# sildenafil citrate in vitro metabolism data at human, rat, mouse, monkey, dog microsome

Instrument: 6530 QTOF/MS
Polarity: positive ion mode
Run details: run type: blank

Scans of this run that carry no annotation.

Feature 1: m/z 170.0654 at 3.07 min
<peaks>
140.936, 23
136.883, 85
132.886, 12
131.044, 10
120.952, 16
118.979, 12
118.916, 61
117.961, 61
106.034, 19
103.939, 45
103.051, 25
102.994, 9
102.938, 100
</peaks>

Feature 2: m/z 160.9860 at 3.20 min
<peaks>
143.986, 5
142.921, 23
126.156, 6
121.095, 5
107.997, 49
104.011, 8
103.006, 7
102.943, 100
100.958, 9
</peaks>

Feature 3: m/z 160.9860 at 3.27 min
<peaks>
158.149, 16
130.104, 9
130.061, 44
126.974, 11
117.071, 20
113.961, 23
105.040, 33
102.945, 100
100.064, 10
</peaks>

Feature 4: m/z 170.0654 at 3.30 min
<peaks>
152.852, 3
142.915, 5
135.904, 18
127.111, 3
127.056, 5
124.990, 6
124.960, 24
122.867, 3
104.978, 3
104.942, 8
103.943, 12
102.943, 100
100.957, 8
</peaks>

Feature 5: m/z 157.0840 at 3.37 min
<peaks>
155.131, 16
136.886, 100
134.873, 9
104.949, 72
103.092, 8
102.939, 94
</peaks>

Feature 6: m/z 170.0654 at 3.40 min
<peaks>
167.877, 4
162.932, 9
160.881, 4
136.898, 17
130.067, 12
128.063, 41
103.064, 4
103.010, 4
102.945, 100
100.956, 10
</peaks>

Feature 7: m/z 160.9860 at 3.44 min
<peaks>
124.103, 3
121.061, 6
105.137, 4
105.089, 5
105.057, 21
104.982, 3
104.946, 6
103.062, 3
103.041, 5
102.995, 4
102.942, 48
101.005, 3
100.958, 100
</peaks>

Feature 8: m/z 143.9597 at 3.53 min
<peaks>
132.008, 19
102.085, 21
102.000, 48
100.958, 100
</peaks>

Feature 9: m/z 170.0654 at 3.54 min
<peaks>
163.996, 7
143.971, 7
136.968, 7
135.174, 13
130.972, 10
121.026, 55
106.946, 73
102.939, 100
</peaks>

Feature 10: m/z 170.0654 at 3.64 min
<peaks>
151.141, 8
128.841, 11
124.980, 30
123.013, 9
120.956, 49
116.047, 92
111.984, 10
111.955, 17
111.918, 100
104.932, 14
104.108, 17
102.952, 40
100.959, 11
</peaks>

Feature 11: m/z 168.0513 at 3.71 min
<peaks>
160.918, 12
158.107, 16
143.029, 8
122.976, 37
112.864, 10
105.024, 100
104.945, 54
102.939, 27
100.966, 36
</peaks>

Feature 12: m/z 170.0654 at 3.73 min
<peaks>
158.431, 18
157.422, 8
150.323, 9
142.738, 17
138.688, 9
116.273, 28
111.792, 9
102.942, 100
</peaks>

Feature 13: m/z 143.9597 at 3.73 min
<peaks>
140.614, 7
129.474, 16
128.042, 19
121.349, 8
112.984, 8
107.233, 9
101.440, 10
100.972, 100
</peaks>

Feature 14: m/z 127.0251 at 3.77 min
<peaks>
118.922, 100
115.621, 22
113.747, 19
102.943, 80
</peaks>

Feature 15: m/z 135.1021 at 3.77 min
<peaks>
105.956, 19
104.956, 100
103.123, 8
</peaks>

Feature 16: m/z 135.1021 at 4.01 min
<peaks>
130.899, 36
108.076, 43
106.064, 64
104.952, 100
101.020, 20
</peaks>

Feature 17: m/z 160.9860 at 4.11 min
<peaks>
141.882, 11
136.154, 6
131.072, 48
119.033, 7
110.999, 8
105.037, 68
103.981, 34
103.955, 6
100.955, 100
100.055, 9
</peaks>

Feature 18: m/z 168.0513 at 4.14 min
<peaks>
144.041, 13
132.174, 9
129.998, 11
129.964, 8
127.013, 17
114.044, 55
110.975, 13
110.921, 100
102.937, 93
</peaks>

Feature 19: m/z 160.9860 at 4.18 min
<peaks>
122.979, 6
122.934, 11
119.907, 4
117.091, 5
117.067, 12
115.967, 11
115.049, 55
107.074, 15
104.051, 14
103.044, 9
102.949, 52
101.074, 4
100.951, 100
</peaks>

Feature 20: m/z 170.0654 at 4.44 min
<peaks>
145.068, 56
137.893, 65
127.019, 13
103.005, 13
102.944, 32
100.952, 100
</peaks>

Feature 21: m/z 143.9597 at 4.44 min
<peaks>
131.839, 9
122.060, 10
120.057, 14
104.044, 23
100.957, 100
</peaks>

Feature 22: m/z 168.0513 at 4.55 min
<peaks>
124.966, 36
113.961, 27
108.962, 27
104.058, 31
102.941, 100
101.945, 13
</peaks>

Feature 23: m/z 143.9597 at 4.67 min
<peaks>
118.248, 10
110.047, 11
108.766, 11
106.829, 15
104.047, 17
102.802, 15
100.958, 100
</peaks>

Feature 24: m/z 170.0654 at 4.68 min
<peaks>
132.917, 12
130.109, 15
120.951, 100
118.031, 12
102.949, 28
100.979, 18
100.950, 60
</peaks>

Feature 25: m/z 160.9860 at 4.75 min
<peaks>
142.950, 15
130.060, 26
118.042, 8
117.058, 14
116.141, 16
104.049, 9
103.036, 30
103.006, 7
102.937, 100
101.960, 16
100.958, 51
100.121, 13
</peaks>

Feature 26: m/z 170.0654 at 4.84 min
<peaks>
161.019, 12
157.187, 16
149.134, 13
119.013, 100
113.849, 18
109.964, 49
105.849, 15
103.970, 32
102.940, 29
100.954, 96
</peaks>

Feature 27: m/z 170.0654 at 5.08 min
<peaks>
136.889, 44
129.962, 18
128.963, 25
124.964, 37
109.981, 13
106.952, 46
105.917, 14
102.945, 100
</peaks>

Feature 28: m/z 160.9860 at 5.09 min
<peaks>
150.812, 10
133.034, 8
132.032, 7
124.969, 16
117.055, 24
106.918, 8
103.012, 15
102.945, 100
102.086, 26
100.965, 9
</peaks>

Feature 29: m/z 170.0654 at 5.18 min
<peaks>
165.820, 31
128.059, 88
121.918, 13
102.964, 80
102.943, 100
100.952, 70
</peaks>

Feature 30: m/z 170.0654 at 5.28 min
<peaks>
150.154, 11
135.992, 10
129.053, 11
102.952, 78
102.010, 37
100.989, 20
100.957, 100
</peaks>

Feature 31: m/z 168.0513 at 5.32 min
<peaks>
130.064, 35
116.939, 37
108.134, 20
102.943, 49
100.954, 100
</peaks>

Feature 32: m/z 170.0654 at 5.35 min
<peaks>
164.063, 11
154.907, 100
135.911, 57
128.096, 11
128.058, 39
126.929, 14
103.035, 12
100.955, 26
100.077, 34
</peaks>

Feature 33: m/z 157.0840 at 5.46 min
<peaks>
141.008, 8
125.849, 14
122.934, 11
120.962, 65
117.961, 14
111.959, 8
105.953, 76
104.939, 49
103.007, 9
102.942, 59
101.132, 10
100.957, 100
</peaks>

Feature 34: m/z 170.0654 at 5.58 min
<peaks>
160.950, 20
141.861, 8
134.917, 29
120.936, 23
109.113, 7
106.955, 36
106.126, 10
104.904, 32
102.945, 100
</peaks>

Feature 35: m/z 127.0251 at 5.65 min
<peaks>
122.964, 100
</peaks>

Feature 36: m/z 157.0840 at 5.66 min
<peaks>
143.901, 9
136.892, 28
133.895, 22
123.166, 9
122.951, 52
104.894, 29
103.972, 43
102.940, 100
101.106, 10
</peaks>

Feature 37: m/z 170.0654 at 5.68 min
<peaks>
156.067, 12
153.025, 20
136.901, 15
129.833, 11
127.052, 46
122.931, 17
116.052, 27
102.948, 34
100.954, 100
</peaks>

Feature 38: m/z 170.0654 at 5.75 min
<peaks>
154.840, 13
143.993, 15
107.086, 40
105.031, 40
103.961, 48
103.939, 58
102.000, 100
</peaks>

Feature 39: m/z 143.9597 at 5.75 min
<peaks>
141.071, 9
126.704, 9
126.439, 19
105.953, 100
104.942, 77
</peaks>

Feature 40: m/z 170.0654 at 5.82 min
<peaks>
157.924, 12
138.101, 13
133.895, 13
124.966, 24
122.088, 13
114.971, 59
112.113, 100
111.006, 43
102.941, 69
102.033, 12
100.953, 51
</peaks>

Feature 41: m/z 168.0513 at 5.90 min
<peaks>
131.828, 21
108.081, 8
102.939, 57
101.956, 55
100.956, 100
</peaks>

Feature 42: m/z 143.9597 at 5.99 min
<peaks>
130.064, 37
111.125, 6
109.086, 8
102.942, 42
100.957, 100
</peaks>

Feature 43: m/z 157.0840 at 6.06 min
<peaks>
142.930, 28
127.970, 10
120.942, 32
118.922, 100
103.952, 58
102.995, 10
102.940, 55
101.959, 93
</peaks>

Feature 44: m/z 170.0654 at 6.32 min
<peaks>
163.799, 12
149.128, 12
142.918, 39
139.952, 12
122.933, 66
120.952, 16
100.949, 100
</peaks>

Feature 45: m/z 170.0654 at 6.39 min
<peaks>
153.107, 18
144.924, 11
130.064, 27
128.118, 8
122.118, 10
120.956, 100
108.898, 10
104.937, 16
102.937, 17
101.973, 12
101.957, 17
100.957, 54
</peaks>

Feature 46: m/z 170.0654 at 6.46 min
<peaks>
164.951, 8
164.870, 9
164.833, 8
158.020, 8
156.082, 11
147.035, 33
143.861, 8
129.972, 9
128.060, 46
104.946, 25
104.059, 100
102.948, 35
101.026, 9
</peaks>

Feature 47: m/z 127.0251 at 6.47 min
<peaks>
107.718, 91
100.230, 100
</peaks>

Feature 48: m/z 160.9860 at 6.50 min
<peaks>
140.932, 59
130.066, 9
122.140, 7
106.065, 37
102.951, 21
101.081, 13
101.020, 15
100.960, 100
</peaks>

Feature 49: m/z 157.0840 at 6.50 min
<peaks>
141.103, 15
136.895, 65
134.893, 28
123.071, 24
122.950, 19
120.955, 100
117.998, 17
102.966, 83
</peaks>

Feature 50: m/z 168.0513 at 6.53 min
<peaks>
145.843, 8
141.480, 7
139.250, 10
120.750, 7
120.267, 7
119.626, 33
111.445, 13
108.963, 100
105.029, 42
102.693, 7
</peaks>

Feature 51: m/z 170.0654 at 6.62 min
<peaks>
134.904, 34
129.964, 10
103.057, 42
102.937, 22
100.961, 100
100.885, 8
</peaks>
